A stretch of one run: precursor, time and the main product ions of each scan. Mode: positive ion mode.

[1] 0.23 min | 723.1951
mz,intensity
381.080,100
382.083,15
383.085,11

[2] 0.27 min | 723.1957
mz,intensity
381.080,100
382.083,15
383.085,12
622.030,6

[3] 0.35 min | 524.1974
mz,intensity
119.050,7
123.044,14
136.076,78
137.079,10
147.045,9
165.055,92
166.057,9
182.082,100
183.083,8
270.096,6
275.110,4

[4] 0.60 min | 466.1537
mz,intensity
138.066,3
181.072,38
182.076,2
185.165,2
219.016,2
225.038,2
237.029,2
242.101,2
255.040,3
273.050,9
284.114,3
287.098,2
289.126,11
317.086,3
399.087,2
403.108,2
417.092,17
419.151,3
435.108,2
466.154,100

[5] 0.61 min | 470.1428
mz,intensity
138.067,10
181.072,100
182.075,9
237.030,8
255.041,12
273.050,28
289.126,14
399.085,8
417.095,48
418.097,10
435.105,4
467.157,7

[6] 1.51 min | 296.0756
mz,intensity
117.034,7
119.048,6
120.083,28
121.084,5
135.045,28
136.046,5
136.075,35
137.084,5
145.028,20
163.039,100
164.040,6

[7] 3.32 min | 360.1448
mz,intensity
123.045,17
163.077,17
165.057,5
173.060,7
179.071,11
190.085,19
191.071,85
192.073,11
203.068,8
208.096,100
209.100,9
216.123,5
245.126,8
325.105,6
360.146,7

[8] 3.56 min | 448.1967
mz,intensity
120.082,7
123.044,23
147.044,9
157.134,5
165.027,6
165.055,100
166.055,7
171.151,4
179.068,4
207.068,6
253.118,4
299.096,5
317.102,73
318.107,13
329.068,7

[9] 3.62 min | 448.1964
mz,intensity
120.084,4
123.046,21
147.047,13
153.054,12
165.055,100
166.058,15
177.055,5
195.067,9
207.066,11
287.058,6
317.101,97
318.106,18

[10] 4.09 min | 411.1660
mz,intensity
120.082,100
121.084,6
127.039,7
159.090,7
163.038,5
219.148,13
245.044,6
257.038,7
267.147,11
313.156,11
409.282,5

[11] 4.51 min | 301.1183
mz,intensity
107.050,4
120.081,4
146.097,4
150.043,13
167.075,6
168.080,9
178.065,4
195.092,100
196.078,7
196.096,10
197.107,7
210.091,4
241.098,20
259.110,11
269.091,6
287.100,23

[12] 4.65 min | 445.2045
mz,intensity
287.075,4
297.038,4
301.159,6
329.085,4
335.141,3
347.093,4
383.203,18
384.215,3
385.188,9
427.187,4
445.204,100

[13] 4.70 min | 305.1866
mz,intensity
136.075,15
158.117,8
179.131,16
192.139,9
206.155,4
262.215,18
290.212,100
291.214,9
303.047,12

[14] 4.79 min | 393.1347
mz,intensity
119.051,7
123.045,30
147.044,28
159.081,5
163.038,9
165.055,10
171.044,8
171.079,15
207.064,8
223.069,9
241.085,100
242.089,13

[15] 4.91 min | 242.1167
mz,intensity
91.056,4
115.052,5
165.070,31
166.078,6
167.073,13
168.084,5
170.097,4
180.081,28
181.086,13
182.096,100
183.100,6
242.117,8

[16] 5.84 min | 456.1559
mz,intensity
206.087,5
263.082,100
264.085,21
281.092,33
291.077,9
309.085,20
310.090,6
456.156,7

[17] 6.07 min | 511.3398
mz,intensity
467.348,14
468.352,6
511.340,100

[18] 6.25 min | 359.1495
mz,intensity
105.069,4
133.066,16
135.041,7
137.059,6
149.059,12
150.069,5
151.073,12
161.059,23
162.062,4
163.073,5
165.092,15
166.097,5
167.069,12
176.085,20
177.054,77
177.091,5
178.062,11
179.070,37
179.111,7
180.074,4
181.086,8
192.083,8
193.085,78
194.094,20
195.094,7
208.108,100
209.115,12
225.089,5

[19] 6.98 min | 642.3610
mz,intensity
122.062,8
140.069,7
152.075,6
188.093,32
206.099,12
220.041,13
286.990,12
294.076,6
315.196,5
318.242,7
319.224,39
320.229,6
321.238,5
339.291,100
340.296,19
341.294,6
347.127,16
463.217,13
464.223,5
540.309,13
558.321,24
559.321,10
589.338,5
606.342,5

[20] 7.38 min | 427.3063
mz,intensity
85.104,9
95.083,6
98.984,15
109.101,7
132.102,6
155.011,50
173.023,9
239.235,12
257.245,5
265.249,6
313.274,100
314.277,15
319.198,5
337.208,8
369.198,10

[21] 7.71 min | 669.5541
mz,intensity
184.073,44
185.066,4
346.272,100
347.276,17
363.247,6
540.005,5
622.028,87
623.035,17

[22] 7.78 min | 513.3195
mz,intensity
155.012,11
173.023,5
341.305,100
342.309,25

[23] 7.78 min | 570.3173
mz,intensity
106.064,6
136.079,18
263.241,3
337.272,6
339.290,13
370.310,5
388.318,3
398.306,17
416.314,9
472.348,21
473.342,7
475.214,5
490.355,51
491.361,9
552.309,36
553.316,14
554.312,4
570.320,100

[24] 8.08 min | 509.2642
mz,intensity
124.939,14
155.013,6
170.980,26
227.007,6
339.288,8
463.221,49
464.227,7
509.264,100

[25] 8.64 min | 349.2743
mz,intensity
109.068,5
121.103,5
123.080,51
124.085,8
133.101,4
135.082,9
135.118,5
137.094,7
179.143,100
180.147,7
275.195,5
293.210,76
294.217,7
307.224,5
331.261,4
349.273,85

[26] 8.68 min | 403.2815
mz,intensity
161.061,4
163.039,19
175.077,10
181.051,5
203.071,100
204.074,11
219.102,61
220.105,8
221.081,78
222.085,14
259.133,21
275.165,7
277.143,59
278.148,7

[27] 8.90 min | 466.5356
mz,intensity
98.986,10
155.012,15
183.042,16
242.288,8
339.288,6
341.307,42
342.301,7
464.385,5
466.534,100

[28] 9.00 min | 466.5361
mz,intensity
155.009,14
183.040,15
184.075,5
339.291,4
341.305,16
369.338,3
466.535,100

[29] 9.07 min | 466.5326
mz,intensity
98.985,4
127.012,3
155.009,5
183.035,4
339.294,4
341.309,11
342.303,3
466.536,100

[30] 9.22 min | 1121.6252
mz,intensity
163.058,3
335.259,4
336.261,4
337.257,2
596.473,2
614.478,2
780.560,2
781.565,1
806.567,1
843.397,3
1121.622,100

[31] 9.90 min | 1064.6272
mz,intensity
152.072,6
220.037,16
250.047,5
448.120,4
466.132,7
599.504,100
600.505,39
601.506,7
818.533,18
819.535,8
1064.631,7

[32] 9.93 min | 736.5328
mz,intensity
184.074,1
279.230,1
306.280,2
308.294,1
320.252,1
339.288,1
433.230,1
482.309,1
733.442,1
736.533,100

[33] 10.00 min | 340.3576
mz,intensity
88.077,15
338.339,6
340.357,100

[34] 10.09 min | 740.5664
mz,intensity
184.074,4
231.211,10
243.211,7
248.238,9
260.237,100
261.241,14
262.253,22
263.252,5
278.248,12
306.279,26
308.295,32
309.300,5
530.497,7
542.492,18
543.496,8
544.505,7
560.503,28
561.506,9
597.488,53
598.492,23
599.495,6
603.539,6
722.560,8
723.560,5
738.551,29
740.559,4

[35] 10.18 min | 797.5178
mz,intensity
184.075,100
519.296,7
797.516,32

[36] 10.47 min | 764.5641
mz,intensity
577.521,1
764.566,100

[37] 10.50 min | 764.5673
mz,intensity
184.075,2
262.253,1
365.111,1
457.234,1
577.518,4
578.513,1
594.495,1
595.509,1
764.565,100

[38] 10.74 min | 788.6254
mz,intensity
184.073,16
245.229,7
262.252,27
263.241,12
264.245,5
280.263,51
281.269,16
298.273,23
299.281,5
316.288,11
328.322,11
572.543,6
590.553,25
591.550,7
608.561,100
609.564,48
610.568,8
626.573,43
627.574,21

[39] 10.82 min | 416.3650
mz,intensity
123.081,5
150.068,19
151.076,100
152.080,12
177.090,9
191.108,16
192.110,4
205.122,4
416.365,20

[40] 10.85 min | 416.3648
mz,intensity
150.068,17
151.076,100
152.081,15
177.091,6
191.107,19
416.366,21

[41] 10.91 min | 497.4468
mz,intensity
144.081,100
145.084,12
480.418,5
494.567,36
495.570,22

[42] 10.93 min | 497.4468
mz,intensity
144.082,77
145.083,8
161.110,5
480.420,6
494.565,100
495.569,63

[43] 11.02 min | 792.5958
mz,intensity
184.077,1
792.597,100

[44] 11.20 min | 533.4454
mz,intensity
203.050,8
365.104,26
366.100,3
408.791,3
426.802,6
489.784,3
531.351,4
531.477,6
533.446,100

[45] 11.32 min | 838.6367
mz,intensity
838.639,100

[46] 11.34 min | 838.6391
mz,intensity
838.489,2
838.638,100
838.868,1

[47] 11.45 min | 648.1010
mz,intensity
135.006,5
365.107,12
409.266,9
505.342,8
591.379,6
632.088,6
632.411,5
648.101,100

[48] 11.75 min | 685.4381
mz,intensity
685.438,100

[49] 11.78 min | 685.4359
mz,intensity
685.436,100

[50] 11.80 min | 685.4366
mz,intensity
685.437,100

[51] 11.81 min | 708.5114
mz,intensity
439.203,10
495.267,53
496.269,19
497.273,4
551.329,100
552.333,32
553.341,7
607.391,84
608.394,46
609.400,11
663.455,88
664.456,35
665.462,10

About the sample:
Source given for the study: food fermentation metagenome
Instrument: maXis
Preparation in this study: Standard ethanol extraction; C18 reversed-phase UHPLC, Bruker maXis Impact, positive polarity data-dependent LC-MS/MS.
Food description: chocolate, 72%
Extract: ethanol
Material: Chocolate_sweet_or_dark
Method: maXis Impact, C18 RP-UHPLC, positive mode LC-MS/MS
Project: GFOP - Food - Plate4 fermented
